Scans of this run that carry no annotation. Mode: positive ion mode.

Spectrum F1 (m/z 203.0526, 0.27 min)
strong (>30%): 203.0531
medium (5-30%): 134.0180
weak (<5%): 147.0798 167.0808 126.0292 147.1119 123.1488 166.1322 115.0153 135.9731 144.0650 187.0682 143.0289 178.0359

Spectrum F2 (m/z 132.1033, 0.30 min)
strong (>30%): 86.0988 132.1031
medium (5-30%): 90.0570
weak (<5%): 87.1026

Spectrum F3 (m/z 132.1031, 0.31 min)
strong (>30%): 132.1031 86.0987
weak (<5%): 87.1019 90.0571

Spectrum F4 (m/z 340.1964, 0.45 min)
strong (>30%): 132.1030
medium (5-30%): 86.0985 159.0306 132.0786 133.1079 150.0665 166.0427 175.1092 126.0279 126.0936
weak (<5%): 297.1740 229.0261 87.1018 156.0725 233.0134 280.1198 182.0534 116.0727 181.9765 189.0873 197.9678 96.0846 155.0158 289.0895 175.0863 192.1788 329.0902 97.0340 110.0692 127.0504 131.1015 139.0521 176.0971 338.1434 159.0736 184.0762

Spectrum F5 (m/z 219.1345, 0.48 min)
strong (>30%): 219.1328
medium (5-30%): 201.1216 86.0978 119.0838 207.0530 158.1050 149.0725 206.0167 156.1212 204.0038 208.1781 118.0920 127.0480 177.0060 101.0713 150.0550 116.9717 197.9475 176.0924 132.1033 130.0509 173.1269

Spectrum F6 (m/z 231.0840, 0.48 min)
strong (>30%): 231.0851
medium (5-30%): 86.0984 132.1035 215.0985 141.1019 152.0747 126.0303 169.0989 212.1123 173.1000 158.0741 189.0067 224.1288 126.0571 100.0741 223.0509 167.1171 175.1048 176.1086 215.1464 129.1077 177.1167 188.1096
weak (<5%): 223.1691 139.0893 184.9279 116.0737 140.9892

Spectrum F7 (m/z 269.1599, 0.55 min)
strong (>30%): 137.0466 269.1597 110.0728 132.1018
medium (5-30%): 152.0571 138.0908 111.0688 121.0652 86.0993 136.0722 156.0824 137.0811 251.1600 223.1563
weak (<5%): 122.0790 233.2309 137.0125 258.0722 85.0312 138.0638 178.1355 169.0579 240.1421 167.0835 187.1053 129.9956 252.0769 93.0470 139.0701 84.9664 166.9676 173.0939 223.0137 138.0371 224.1596 208.9754

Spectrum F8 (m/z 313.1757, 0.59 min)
strong (>30%): 182.0813 132.1035 136.0775
medium (5-30%): 165.0564 294.1003 311.2905 123.0460 119.0513 166.0590 137.0809 86.0989 183.0853 276.0887 147.0445
weak (<5%): 133.1067 162.0753 166.0848 133.0358 202.0866 296.0927 91.0568 298.1444 127.0387 266.2614 127.0881 138.0663 148.0635 143.0316 230.0805 165.0269 278.1037 164.0702 169.1262 187.0103 123.1146 128.0145

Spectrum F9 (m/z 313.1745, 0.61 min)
strong (>30%): 182.0818 132.1030 136.0757 165.0564
medium (5-30%): 86.0982 147.0463 183.0833 123.0456 166.0561 247.2448 276.0916 150.0593 104.0553 95.0910 166.0835 199.0976 275.1029 265.1330 249.2272 311.2996 139.1111 265.2516 278.0997 184.0621 156.0842 260.0755 120.8575
weak (<5%): 124.0250 311.1399 143.1168 199.9864 295.0995 97.0993 266.2567 302.6776 91.0542

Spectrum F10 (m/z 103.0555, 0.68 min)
strong (>30%): 103.0565
medium (5-30%): 84.9602 77.0391

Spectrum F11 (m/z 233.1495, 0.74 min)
strong (>30%): 233.1485 86.0986
medium (5-30%): 118.0854 120.0694 215.1030 188.1315 175.1054 119.0891 214.1208 215.1438 130.0848 195.0215 222.1294 216.1469 95.0511 129.1054 181.0495 115.0510 209.0334 190.9621 147.1158 110.0586 133.1085 132.1031 85.0316 81.0348 87.1045 133.0872 200.1170 136.0783 188.0355 150.0501 84.0824

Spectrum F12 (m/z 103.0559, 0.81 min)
strong (>30%): 103.0559
medium (5-30%): 84.9624 77.0410 78.0448

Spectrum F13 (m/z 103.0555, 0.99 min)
strong (>30%): 103.0565
medium (5-30%): 77.0428 95.0541 93.0201 85.0289

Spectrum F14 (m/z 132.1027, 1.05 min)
strong (>30%): 132.1042 86.0989 103.0558
medium (5-30%): 104.0588 84.9631 104.0331 114.0554

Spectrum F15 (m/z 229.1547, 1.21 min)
strong (>30%): 229.1537
medium (5-30%): 84.0412 84.0818 130.0890 145.9303 151.0994 171.0780 126.0486 166.0905 173.0992 110.0252 116.0680 143.0280 175.1211 115.0526 126.9680 186.9526 184.0991 205.0720 177.0079 141.0656 158.9929 201.1265
weak (<5%): 139.0870 204.0461

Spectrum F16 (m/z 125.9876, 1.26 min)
strong (>30%): 84.9613
medium (5-30%): 85.0440 102.9730

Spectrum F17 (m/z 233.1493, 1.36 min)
strong (>30%): 233.1475
medium (5-30%): 132.1015 86.0986 84.0468 215.1414 231.1564 186.9366 202.0520 75.0658 121.0765 118.0849 198.0488 130.0802 208.9752 168.0692 182.0636 186.0882 187.1509 197.1306 143.0377 203.0753 217.1149
weak (<5%): 158.0602 120.0827

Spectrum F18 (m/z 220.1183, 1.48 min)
strong (>30%): 220.1168
medium (5-30%): 132.1017 86.1010 90.0573 202.1037 173.1262 197.1266 101.0478 183.1191 154.0466 96.0438 105.0040 110.0651 116.0361 134.0826 203.1076 209.1035 157.0717 191.0037 138.0579 91.0563 168.0622
weak (<5%): 175.1158 184.1015 195.9686 85.0634 120.0829 132.0740 216.9641 212.1137 128.1064

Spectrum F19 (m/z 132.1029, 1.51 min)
strong (>30%): 132.1033 86.0987
medium (5-30%): 86.0659 84.9628 75.0309

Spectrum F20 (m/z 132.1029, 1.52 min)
strong (>30%): 132.1026 86.0983
medium (5-30%): 103.0572 84.9640 87.0996 87.0583 113.0522 104.9757 117.0155 105.0376

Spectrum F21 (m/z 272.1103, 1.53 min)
strong (>30%): 272.1065
medium (5-30%): 84.0834 119.0268 128.0869 155.0759 195.0756 268.0824 250.1640 157.1323 116.0701 256.1378 183.0032 243.2372 127.0818 130.1002 133.0679 129.0714 257.1735
weak (<5%): 150.0679 167.0135 197.1288 215.1390 244.0624 120.0787 163.1424 173.0836 263.0445 86.0981 114.0575 220.0075 226.1605 237.0528 136.0517 133.0346 140.0718 179.0847

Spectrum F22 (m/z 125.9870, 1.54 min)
strong (>30%): 84.9624
medium (5-30%): 115.0291 84.0474

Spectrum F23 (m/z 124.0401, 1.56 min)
strong (>30%): 124.0398
medium (5-30%): 84.9662

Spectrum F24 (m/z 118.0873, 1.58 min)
strong (>30%): 118.0873
medium (5-30%): 98.9869 106.4920

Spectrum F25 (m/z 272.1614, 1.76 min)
strong (>30%): 272.1617 86.0980 155.0828 215.1397 127.0915 157.1328 185.1335 130.0885
medium (5-30%): 136.0788 102.0588 120.0852 175.1181 84.0462 115.0878 264.1489 112.0525 156.0816 173.0942 193.1088 250.1199 203.1390 254.1092 129.0980 169.1311 134.0514 116.0755 207.1233 236.0996 247.0600 253.1250 217.0514 263.0885 102.0024 168.1084 238.1123 183.1453

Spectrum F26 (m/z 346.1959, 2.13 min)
strong (>30%): 229.1187 346.1946 86.0988 344.1845 201.1221
medium (5-30%): 185.0913 228.1321 229.1518 118.0885 116.0742 247.1314 132.1033 230.1176 143.1195 183.1146 110.0718 213.0902 199.1797 227.1765 120.0823 344.1381 186.0938 129.1009 202.1265 84.0464 230.0763 136.0755 147.1149 215.1043 171.1136 175.1109 328.1857 159.0897 284.1550 215.1373 156.0787

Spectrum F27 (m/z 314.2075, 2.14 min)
strong (>30%): 314.2062 215.1393
medium (5-30%): 86.0986 216.1427 169.1323 197.1260 229.1507 116.0724 185.0908 173.1303 157.0992 110.0709 129.1034 272.1707 136.0779 84.0829 312.1914 143.1169 157.1349 200.1481 175.1202 130.0894 156.0820 198.1235 213.1593 147.1116 84.0476 158.0919
weak (<5%): 120.0857 186.0901 213.0968 187.1147 122.0753 233.1654 217.1378 199.1782

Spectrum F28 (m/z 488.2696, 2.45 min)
strong (>30%): 488.2732 215.1389 486.2909
medium (5-30%): 86.0988 302.1730 454.2524 486.2317 243.1321 357.1778 230.1382 143.1202 246.1443 185.0915 171.1145 129.1048 470.2672 371.1912 472.2648 157.1351 468.2874 258.1157 120.0829 373.1987 229.1170 216.1208 183.1131 242.1486 216.1443 159.0769 471.2483 173.1277 261.1517 485.2754 203.1027 158.1358 185.1283

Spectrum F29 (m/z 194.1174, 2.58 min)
strong (>30%): 120.0826 194.1162
medium (5-30%): 121.0839 135.0454
weak (<5%): 170.0553 105.0747 150.0880 150.1285 192.1276 120.0237

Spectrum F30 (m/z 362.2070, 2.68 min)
strong (>30%): 362.2055 247.1437 120.0819 263.1386
medium (5-30%): 116.0714 360.1950 230.1169 248.1478 245.1288 201.1357 264.1432 345.1833 86.0980 202.1234 217.1345
weak (<5%): 219.1516 229.1526 100.0762 229.1313 215.1377 360.2295 121.0837 346.1796 104.0529 132.1037 159.0908 131.0483 129.1013 175.1164 204.0977 243.1325 246.1275 326.7136 353.1790 316.1612

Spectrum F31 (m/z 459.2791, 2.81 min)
strong (>30%): 201.1220 459.2798 86.0982 229.1558 228.1354 178.0869 215.1404 229.1221 120.0824 231.1688 110.0745 136.0773 337.1710 457.2206 265.1162 293.1145 457.2609 159.0873 189.0853 217.1203 263.1426 330.1674
medium (5-30%): 202.1285 342.2086 199.1827 187.1474 171.1127 457.7615 223.1110 402.2462 183.1513 456.7400 243.1367 328.1868 185.0930 441.2574

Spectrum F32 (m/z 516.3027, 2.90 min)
strong (>30%): 203.1030 516.3002
medium (5-30%): 173.1301 201.1236 204.1061 86.0988 314.2096 514.2834 120.0820 316.1854 215.1370 272.1588 514.2354
weak (<5%): 143.1238 399.2248 229.1552 513.2632 136.0750 217.1159 185.1305 84.0837 202.1266 251.1490 212.1039 187.1077 269.1852 286.1748 116.0716 141.1043 185.0901 260.1951 251.0928 270.1423 187.0742 228.1384 302.1605

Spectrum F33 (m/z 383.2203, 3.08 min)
strong (>30%): 383.2195 86.1005
medium (5-30%): 213.1246 116.0718 147.1141 104.0538 120.0799 129.1031 381.2161 374.7122 215.1496 246.1245 260.1101 132.1004 102.0584 221.1306 84.0849 299.1401 87.1027 185.1048 300.1917 301.1409 149.0761 201.1241 130.0886 368.2217 372.2021 271.1797 323.1432 195.1487 378.8909 217.1430 359.2214 226.1550 284.1520 173.1268

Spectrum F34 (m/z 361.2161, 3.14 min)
strong (>30%): 86.0981 229.1520 197.1290
medium (5-30%): 120.0803 110.0721 251.1481 116.0746 84.0455 215.1377 329.2091 104.0537 359.1937 359.2197 129.0727 144.0806 129.1014 136.0774 229.0994 160.1322 230.1577 201.1173 166.0627 227.1776 245.1291 359.1587 183.0911 320.2328 348.2267 88.0413 87.1016 130.0983 217.1361 263.1431 159.0952 235.1194 83.0636

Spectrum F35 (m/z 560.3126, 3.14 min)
strong (>30%): 560.3105 86.0993 558.2965 296.1970 558.7945 445.2473 247.1113 215.1377 201.1250 229.1561 557.2934
medium (5-30%): 120.0825 136.0756 217.1479 169.1326 243.1408 116.0726 187.1491 183.1166 268.1644 302.1462 173.1282 255.1442 300.1649 272.1614 200.1388 229.1169 147.1146 216.1001 341.1529 129.1052 217.1197 442.2351 197.1281 128.1044 334.1547

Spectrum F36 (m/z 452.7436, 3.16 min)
strong (>30%): 452.7405 120.0827 86.0991 261.1635 233.1650 229.1579 319.1620
medium (5-30%): 116.0726 213.1221 129.1042 136.0759 374.2422 450.2312 320.1405 226.1492 110.0722 87.0988 204.1363 84.0830 451.2248 186.0882 445.7214 434.1936 167.0473 229.1241 200.1395 347.1306 147.0733 317.1754 130.0887 193.0974 84.0462 442.2263 278.1240 444.2459 171.0901

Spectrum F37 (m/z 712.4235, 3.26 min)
strong (>30%): 486.2561 712.4214 284.1226 397.2077 155.0825
medium (5-30%): 487.2591 369.2136 256.1314 710.3630 129.1039 710.8715 300.1551 709.3915 211.1429 710.4323 709.3381 86.0985 510.2816 227.1772 215.1397 398.2014 120.0812 127.0863 130.0667 183.1549 203.1392 488.2448 187.1066 187.1465 301.1644 635.3449 136.0770 221.0967
weak (<5%): 197.1262 254.1471 185.1673

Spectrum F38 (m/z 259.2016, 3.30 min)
strong (>30%): 259.2041 86.0989 160.1346
medium (5-30%): 185.1643 146.1158 130.0681 113.0098 217.0781 146.0967 141.0684 144.0892 212.0929 168.1016 190.1586 193.1321 212.1314 231.1201 248.1207 136.0793 239.0812 83.0880 232.0462 257.0841 152.9932 245.0772 188.0567 170.0656 204.0663 215.1127 218.0466 114.0943 146.8796 171.1054 255.1372 177.9524 213.1186

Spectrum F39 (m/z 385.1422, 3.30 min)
strong (>30%): 180.1015 303.1708
medium (5-30%): 304.1737 116.0725 219.1158 181.1048 120.0827 245.1296 86.0976 383.2005
weak (<5%): 213.1229 124.0769 301.1497 129.1008 143.1184 227.1013 138.0933 147.1136 134.0974 192.0684 235.1176 131.1179 175.1164 166.0864 273.1263 305.1757 191.1227 341.2280 125.0775 215.0098 126.0583 366.8127 193.1288 260.1948 269.1890 370.1735

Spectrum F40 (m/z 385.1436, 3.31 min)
strong (>30%): 180.1027 303.1690
medium (5-30%): 116.0717 120.0823 304.1739 191.1174 181.1056 143.1221 86.0982 245.1255 273.1234 124.0762 126.0574 129.1045 383.2037 166.0912
weak (<5%): 138.0939 98.0618 118.0901 136.0760 112.1148 291.1590 110.0738 130.0698 197.1321 225.1361 159.1131 207.1195 303.0985 162.0919 354.2100 383.2350 199.1073 157.0759 227.1111 84.0428

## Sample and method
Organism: Mus musculus
Acquired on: maXis
This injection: health: T1d, NASH driven HCC; material: feces; time: 6 months; strain: C57Bl/6; treatment: high-fat diet; method: reverse phase C18, ESI positive, maXis Impact HD; antibiotics: none; extract: ethanol-water (9:1); genotype: wild type
Study: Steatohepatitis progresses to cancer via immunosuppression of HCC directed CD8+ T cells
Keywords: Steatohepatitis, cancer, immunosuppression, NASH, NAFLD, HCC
